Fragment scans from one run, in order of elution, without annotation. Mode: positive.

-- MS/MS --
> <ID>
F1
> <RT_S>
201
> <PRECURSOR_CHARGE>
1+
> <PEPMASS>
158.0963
# ProductMz,RelativeIntensity [%]
76.9333,5
102.0909,6
117.9596,22
158.0961,100

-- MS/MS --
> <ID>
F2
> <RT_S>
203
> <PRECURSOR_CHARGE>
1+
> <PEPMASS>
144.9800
# ProductMz,RelativeIntensity [%]
62.9293,17
103.9552,11
121.9659,100
144.9819,4

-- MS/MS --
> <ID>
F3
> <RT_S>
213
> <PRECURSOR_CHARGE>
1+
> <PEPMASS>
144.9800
# ProductMz,RelativeIntensity [%]
62.9294,19
103.9554,11
121.9660,100
144.9821,5

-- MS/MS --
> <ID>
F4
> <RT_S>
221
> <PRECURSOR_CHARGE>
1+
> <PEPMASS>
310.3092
# ProductMz,RelativeIntensity [%]
131.9925,3
142.9545,13
160.9646,13
246.9759,43
264.9875,8
310.3083,100

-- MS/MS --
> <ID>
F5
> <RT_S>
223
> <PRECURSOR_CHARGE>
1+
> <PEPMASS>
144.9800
# ProductMz,RelativeIntensity [%]
62.9293,17
103.9554,12
120.9645,4
121.9659,100
144.9820,5

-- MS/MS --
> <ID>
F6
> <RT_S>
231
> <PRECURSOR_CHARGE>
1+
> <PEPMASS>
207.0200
# ProductMz,RelativeIntensity [%]
115.9639,100
116.9710,4
133.9747,27
138.9397,2
165.9909,2
184.0013,12

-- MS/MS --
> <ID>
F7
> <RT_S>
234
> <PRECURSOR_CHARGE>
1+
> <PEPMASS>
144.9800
# ProductMz,RelativeIntensity [%]
62.9294,18
103.9552,13
121.9660,100
144.9824,4

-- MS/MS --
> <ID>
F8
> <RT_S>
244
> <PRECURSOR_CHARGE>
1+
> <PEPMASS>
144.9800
# ProductMz,RelativeIntensity [%]
62.9293,18
103.9553,11
121.9659,100
144.9821,5

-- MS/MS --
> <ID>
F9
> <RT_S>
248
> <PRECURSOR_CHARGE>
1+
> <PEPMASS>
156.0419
# ProductMz,RelativeIntensity [%]
65.9376,5
73.9536,13
74.0964,8
91.9639,23
113.9632,10
115.9641,24
130.0629,6
132.9905,12
156.0417,100

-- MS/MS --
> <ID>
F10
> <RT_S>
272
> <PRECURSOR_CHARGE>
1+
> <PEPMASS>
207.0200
# ProductMz,RelativeIntensity [%]
115.9638,100
116.9718,2
133.9742,25
156.9905,2
165.9911,4
184.0006,11

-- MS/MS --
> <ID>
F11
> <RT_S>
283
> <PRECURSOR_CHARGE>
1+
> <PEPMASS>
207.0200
# ProductMz,RelativeIntensity [%]
115.9639,100
116.9721,6
133.9743,28
165.9910,3
184.0015,10

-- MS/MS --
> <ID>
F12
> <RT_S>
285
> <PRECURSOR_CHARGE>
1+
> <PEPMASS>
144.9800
# ProductMz,RelativeIntensity [%]
62.9294,17
103.9553,13
120.9648,2
121.9659,100
144.9820,2

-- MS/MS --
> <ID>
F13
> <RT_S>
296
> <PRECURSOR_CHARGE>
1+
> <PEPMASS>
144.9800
# ProductMz,RelativeIntensity [%]
62.9293,16
103.9553,15
120.9648,5
121.9660,100
144.9820,6

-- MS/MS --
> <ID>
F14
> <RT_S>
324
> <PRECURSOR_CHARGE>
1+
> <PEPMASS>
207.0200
# ProductMz,RelativeIntensity [%]
115.9638,100
116.9721,3
133.9744,26
156.9904,8
165.9911,6
184.0010,10

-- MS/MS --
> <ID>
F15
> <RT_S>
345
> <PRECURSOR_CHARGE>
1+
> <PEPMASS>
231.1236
# ProductMz,RelativeIntensity [%]
107.0600,5
143.8182,3
147.0920,4
148.0861,23
149.0708,6
149.0819,5
150.0661,17
162.1022,3
163.0972,3
172.0868,11
173.1077,3
174.0644,3
188.1175,6
189.1137,39
190.0968,11
190.1335,5
203.1287,5
214.0952,4
231.1223,100

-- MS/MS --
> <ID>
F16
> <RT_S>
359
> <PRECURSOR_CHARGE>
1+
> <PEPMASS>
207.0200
# ProductMz,RelativeIntensity [%]
113.9634,3
115.9638,100
116.9722,4
133.9743,26
156.9904,4
165.9906,8
184.0011,10

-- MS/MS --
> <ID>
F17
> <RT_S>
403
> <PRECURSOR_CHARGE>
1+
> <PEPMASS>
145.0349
# ProductMz,RelativeIntensity [%]
62.9293,3
84.9596,10
97.0075,7
103.9555,2
104.0085,3
121.9659,16
122.0190,100

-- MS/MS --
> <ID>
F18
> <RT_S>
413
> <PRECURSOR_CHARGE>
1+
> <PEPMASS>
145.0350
# ProductMz,RelativeIntensity [%]
84.9597,18
97.0074,6
103.9556,2
104.0088,5
121.9660,12
122.0190,100
126.9551,4

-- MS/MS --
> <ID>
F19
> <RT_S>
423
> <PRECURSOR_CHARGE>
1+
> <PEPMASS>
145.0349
# ProductMz,RelativeIntensity [%]
84.9597,15
97.0074,8
121.9658,11
122.0190,100
126.9554,2

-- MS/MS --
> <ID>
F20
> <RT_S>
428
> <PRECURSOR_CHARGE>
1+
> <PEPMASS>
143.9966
# ProductMz,RelativeIntensity [%]
78.9970,2
83.9301,4
84.9596,100
97.0075,14
102.9480,2
102.9700,16
120.0232,43
120.9811,4
121.9659,7
122.0189,46

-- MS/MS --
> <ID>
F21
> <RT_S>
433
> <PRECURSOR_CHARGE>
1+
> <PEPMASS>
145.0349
# ProductMz,RelativeIntensity [%]
78.9971,4
84.9597,19
85.9631,2
97.0075,8
102.9697,3
104.0086,5
121.9661,11
122.0190,100

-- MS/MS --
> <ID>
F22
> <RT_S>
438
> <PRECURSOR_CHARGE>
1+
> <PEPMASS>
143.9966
# ProductMz,RelativeIntensity [%]
83.9301,2
84.9596,100
97.0073,12
102.9701,16
120.0233,35
120.9809,5
121.9665,5
122.0190,46

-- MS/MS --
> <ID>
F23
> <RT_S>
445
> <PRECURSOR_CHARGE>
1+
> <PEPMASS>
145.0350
# ProductMz,RelativeIntensity [%]
62.9291,2
84.9597,21
97.0073,6
102.9704,2
104.0083,2
121.9662,11
122.0190,100

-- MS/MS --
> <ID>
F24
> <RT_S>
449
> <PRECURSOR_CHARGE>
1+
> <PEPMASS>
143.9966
# ProductMz,RelativeIntensity [%]
78.9972,3
84.9596,100
97.0076,11
102.0128,5
102.9700,14
120.0234,42
120.9808,2
121.9659,8
122.0190,47

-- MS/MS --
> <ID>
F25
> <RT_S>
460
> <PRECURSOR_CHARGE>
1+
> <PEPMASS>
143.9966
# ProductMz,RelativeIntensity [%]
60.9867,2
78.9969,2
84.9596,100
97.0074,12
102.0129,6
102.9480,2
102.9700,17
120.0233,39
120.9804,4
121.9658,7
122.0190,44

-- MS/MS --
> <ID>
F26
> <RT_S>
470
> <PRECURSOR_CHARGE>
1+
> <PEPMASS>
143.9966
# ProductMz,RelativeIntensity [%]
78.9971,2
84.9596,100
97.0074,11
102.0128,5
102.9700,18
120.0233,43
120.9806,2
121.9657,7
122.0190,49

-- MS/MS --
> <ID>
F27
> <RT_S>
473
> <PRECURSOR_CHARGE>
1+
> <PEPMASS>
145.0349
# ProductMz,RelativeIntensity [%]
84.9596,20
97.0079,7
121.9660,10
122.0190,100

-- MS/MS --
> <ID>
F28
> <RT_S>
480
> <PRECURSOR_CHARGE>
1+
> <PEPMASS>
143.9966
# ProductMz,RelativeIntensity [%]
78.9972,5
84.9597,100
97.0076,13
102.0129,6
102.9701,14
120.0234,41
120.9809,4
121.9660,8
122.0191,44

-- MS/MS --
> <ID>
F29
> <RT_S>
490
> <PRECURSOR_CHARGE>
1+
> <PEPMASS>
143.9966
# ProductMz,RelativeIntensity [%]
78.9971,5
84.9596,100
97.0074,14
102.0129,4
102.9700,18
120.0233,41
120.9807,4
121.9658,7
122.0190,44

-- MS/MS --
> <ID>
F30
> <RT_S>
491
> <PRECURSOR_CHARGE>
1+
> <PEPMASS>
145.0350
# ProductMz,RelativeIntensity [%]
78.9969,2
84.9596,19
97.0074,7
102.9699,2
104.0085,2
121.9658,10
122.0191,100

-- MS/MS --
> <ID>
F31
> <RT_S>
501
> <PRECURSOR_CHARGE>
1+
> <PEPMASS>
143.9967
# ProductMz,RelativeIntensity [%]
60.9867,2
78.9971,5
84.9597,100
97.0075,13
102.0127,4
102.9701,16
120.0234,43
120.9804,2
121.9659,6
122.0190,47

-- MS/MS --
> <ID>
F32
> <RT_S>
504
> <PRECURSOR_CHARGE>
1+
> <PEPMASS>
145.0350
# ProductMz,RelativeIntensity [%]
84.9596,20
97.0075,7
102.9700,2
121.9658,13
122.0191,100

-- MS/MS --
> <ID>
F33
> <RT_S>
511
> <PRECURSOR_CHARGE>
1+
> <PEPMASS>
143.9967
# ProductMz,RelativeIntensity [%]
78.9972,5
84.9597,100
97.0077,13
102.0131,2
102.9701,16
120.0234,46
120.9807,3
121.9659,9
122.0191,49

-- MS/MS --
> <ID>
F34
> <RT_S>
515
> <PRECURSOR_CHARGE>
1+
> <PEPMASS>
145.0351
# ProductMz,RelativeIntensity [%]
84.9597,21
97.0075,6
121.9657,13
122.0191,100

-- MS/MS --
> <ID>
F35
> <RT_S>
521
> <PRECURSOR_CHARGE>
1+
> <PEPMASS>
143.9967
# ProductMz,RelativeIntensity [%]
84.9597,100
97.0075,15
102.9701,17
120.0234,46
120.9810,4
121.9666,6
122.0191,42

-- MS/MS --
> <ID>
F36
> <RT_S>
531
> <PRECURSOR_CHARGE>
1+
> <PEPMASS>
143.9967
# ProductMz,RelativeIntensity [%]
78.9971,4
84.9597,100
97.0074,18
102.0129,5
102.9701,14
120.0235,50
120.9805,4
121.9662,7
122.0191,46

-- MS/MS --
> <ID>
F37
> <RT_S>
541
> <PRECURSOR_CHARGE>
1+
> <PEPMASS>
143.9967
# ProductMz,RelativeIntensity [%]
78.9971,4
84.9597,100
97.0075,15
102.0130,5
102.9701,15
120.0234,44
121.9661,5
122.0191,37

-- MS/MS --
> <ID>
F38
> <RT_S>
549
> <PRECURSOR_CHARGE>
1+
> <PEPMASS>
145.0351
# ProductMz,RelativeIntensity [%]
84.9597,20
97.0076,8
102.9701,3
104.0086,4
121.9661,11
122.0190,100

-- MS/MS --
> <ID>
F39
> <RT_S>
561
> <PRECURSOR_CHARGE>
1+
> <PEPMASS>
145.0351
# ProductMz,RelativeIntensity [%]
62.9293,2
84.9597,15
97.0076,10
102.9702,2
104.0085,5
120.0236,2
121.9660,12
122.0191,100

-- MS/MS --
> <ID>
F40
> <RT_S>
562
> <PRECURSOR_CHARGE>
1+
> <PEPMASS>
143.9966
# ProductMz,RelativeIntensity [%]
78.9972,2
84.9597,100
97.0076,12
102.0127,3
102.9700,17
120.0234,36
121.9660,5
122.0191,41

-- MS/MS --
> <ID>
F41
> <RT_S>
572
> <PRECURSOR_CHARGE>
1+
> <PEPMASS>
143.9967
# ProductMz,RelativeIntensity [%]
84.9597,100
97.0074,15
102.0127,5
102.9700,15
120.0234,48
120.9808,5
121.9660,8
122.0191,48

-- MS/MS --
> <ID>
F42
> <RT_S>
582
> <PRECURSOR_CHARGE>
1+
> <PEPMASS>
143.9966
# ProductMz,RelativeIntensity [%]
78.9971,5
84.9597,100
97.0075,12
102.0132,2
102.9704,14
120.0234,45
120.9807,4
121.9659,8
122.0191,46

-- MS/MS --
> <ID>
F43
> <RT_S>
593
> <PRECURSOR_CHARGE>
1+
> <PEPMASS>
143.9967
# ProductMz,RelativeIntensity [%]
56.9652,2
60.9579,2
62.9293,11
78.9971,7
84.9597,100
97.0076,26
102.0129,8
102.9702,19
103.9556,8
120.0234,80
120.9807,3
121.9659,55
122.0191,86

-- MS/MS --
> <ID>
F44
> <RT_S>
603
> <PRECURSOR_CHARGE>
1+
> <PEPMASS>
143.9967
# ProductMz,RelativeIntensity [%]
56.9652,2
60.9580,3
60.9868,4
62.9293,17
78.9973,4
79.0180,11
80.9202,2
84.9597,70
88.0232,5
97.0076,17
102.0129,4
102.9702,15
103.9554,13
120.0233,56
121.9660,100
122.0191,91

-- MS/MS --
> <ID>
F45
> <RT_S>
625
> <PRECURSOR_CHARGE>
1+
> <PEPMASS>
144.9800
# ProductMz,RelativeIntensity [%]
62.9294,21
103.9554,13
121.9660,100
144.9821,4

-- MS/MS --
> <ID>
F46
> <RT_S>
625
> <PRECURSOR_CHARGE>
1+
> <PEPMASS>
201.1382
# ProductMz,RelativeIntensity [%]
117.9592,4
118.9623,3
119.9573,11
137.9682,3
201.1384,100

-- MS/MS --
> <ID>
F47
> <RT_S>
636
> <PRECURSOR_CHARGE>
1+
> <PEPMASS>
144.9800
# ProductMz,RelativeIntensity [%]
62.9294,19
103.9554,13
121.9660,100
144.9818,4

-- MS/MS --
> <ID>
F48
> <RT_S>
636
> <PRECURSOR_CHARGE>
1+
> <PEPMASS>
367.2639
# ProductMz,RelativeIntensity [%]
51.0155,5
70.0918,7
86.9256,7
100.1296,8
132.9717,9
205.9093,8
235.8696,8
252.8690,8
319.8147,9
367.2630,100

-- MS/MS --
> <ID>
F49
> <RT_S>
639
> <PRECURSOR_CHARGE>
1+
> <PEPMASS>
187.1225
# ProductMz,RelativeIntensity [%]
83.0854,1
88.0215,7
122.9641,6
123.9642,1
145.9801,1
187.1224,100

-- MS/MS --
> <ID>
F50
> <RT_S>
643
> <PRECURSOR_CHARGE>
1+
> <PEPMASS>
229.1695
# ProductMz,RelativeIntensity [%]
53.9536,2
229.1693,100

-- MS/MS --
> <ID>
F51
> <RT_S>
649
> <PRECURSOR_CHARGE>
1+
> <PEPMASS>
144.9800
# ProductMz,RelativeIntensity [%]
62.9293,19
103.9554,13
121.9659,100
144.9819,4

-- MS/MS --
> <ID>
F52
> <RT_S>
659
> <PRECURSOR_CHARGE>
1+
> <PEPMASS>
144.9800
# ProductMz,RelativeIntensity [%]
62.9293,18
103.9553,13
121.9659,100
144.9818,4

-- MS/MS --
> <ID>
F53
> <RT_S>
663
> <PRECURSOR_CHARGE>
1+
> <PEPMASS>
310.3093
# ProductMz,RelativeIntensity [%]
75.0674,5
142.9543,10
160.9649,8
246.9763,25
264.9880,22
310.3081,100

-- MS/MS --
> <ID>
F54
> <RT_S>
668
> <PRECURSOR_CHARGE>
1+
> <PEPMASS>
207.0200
# ProductMz,RelativeIntensity [%]
111.9501,2
115.9639,100
116.9722,2
133.9744,27
139.9995,2
148.1118,3
156.9912,3
165.9911,3
184.0015,12

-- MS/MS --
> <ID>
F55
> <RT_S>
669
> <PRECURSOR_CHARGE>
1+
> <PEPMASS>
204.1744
# ProductMz,RelativeIntensity [%]
92.1169,3
113.9633,48
131.9739,25
204.1742,100

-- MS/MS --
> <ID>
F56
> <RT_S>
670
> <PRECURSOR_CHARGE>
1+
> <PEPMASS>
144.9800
# ProductMz,RelativeIntensity [%]
62.9293,21
103.9554,14
120.9651,2
121.9659,100
144.9819,4

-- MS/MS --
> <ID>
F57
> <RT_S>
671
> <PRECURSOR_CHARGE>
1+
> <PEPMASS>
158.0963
# ProductMz,RelativeIntensity [%]
62.0344,4
75.9487,5
102.0910,5
115.9640,6
117.9594,16
135.9703,6
158.0959,100

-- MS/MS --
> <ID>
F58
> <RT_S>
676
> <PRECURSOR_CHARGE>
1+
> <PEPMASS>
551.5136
# ProductMz,RelativeIntensity [%]
50.9774,5
71.0266,5
281.2943,31
282.2777,100
295.2748,50
296.2562,94
299.3036,25
313.2822,19
551.5139,10

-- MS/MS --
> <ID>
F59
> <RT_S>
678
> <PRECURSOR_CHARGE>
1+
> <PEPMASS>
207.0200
# ProductMz,RelativeIntensity [%]
115.9638,100
116.9718,3
133.9744,28
138.9799,2
156.9908,2
165.9905,6
184.0010,8

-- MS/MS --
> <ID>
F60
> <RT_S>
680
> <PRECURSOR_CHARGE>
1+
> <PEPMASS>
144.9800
# ProductMz,RelativeIntensity [%]
62.9293,20
103.9554,13
120.9649,3
121.9659,100
144.9818,5

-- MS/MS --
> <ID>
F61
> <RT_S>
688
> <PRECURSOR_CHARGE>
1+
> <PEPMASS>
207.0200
# ProductMz,RelativeIntensity [%]
115.9639,100
116.9720,3
133.9745,34
165.9908,8
184.0018,12

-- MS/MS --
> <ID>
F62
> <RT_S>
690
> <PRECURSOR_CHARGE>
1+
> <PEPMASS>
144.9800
# ProductMz,RelativeIntensity [%]
62.9293,23
103.9553,13
120.9643,2
121.9659,100
144.9818,5

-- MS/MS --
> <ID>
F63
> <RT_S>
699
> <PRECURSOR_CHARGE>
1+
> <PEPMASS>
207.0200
# ProductMz,RelativeIntensity [%]
115.9639,100
116.9716,4
130.9666,2
133.9743,24
135.0309,2
156.9907,3
165.0434,2
165.9907,9
184.0015,10

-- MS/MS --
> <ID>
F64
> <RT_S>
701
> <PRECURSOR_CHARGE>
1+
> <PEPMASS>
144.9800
# ProductMz,RelativeIntensity [%]
62.9293,16
103.9554,11
121.9659,100
144.9820,4

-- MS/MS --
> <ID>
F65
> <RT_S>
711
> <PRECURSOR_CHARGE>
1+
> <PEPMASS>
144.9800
# ProductMz,RelativeIntensity [%]
62.9294,21
103.9553,15
121.9660,100
144.9819,6

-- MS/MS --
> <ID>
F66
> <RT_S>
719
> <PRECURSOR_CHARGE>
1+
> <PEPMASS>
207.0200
# ProductMz,RelativeIntensity [%]
115.9639,100
116.9718,3
133.9746,29
156.9904,2
165.9910,11
184.0016,12

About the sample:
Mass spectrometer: Q Exactive
Run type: blank
Method: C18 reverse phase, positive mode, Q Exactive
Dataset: CMI - SEED - Cecum Metabolomics
Repository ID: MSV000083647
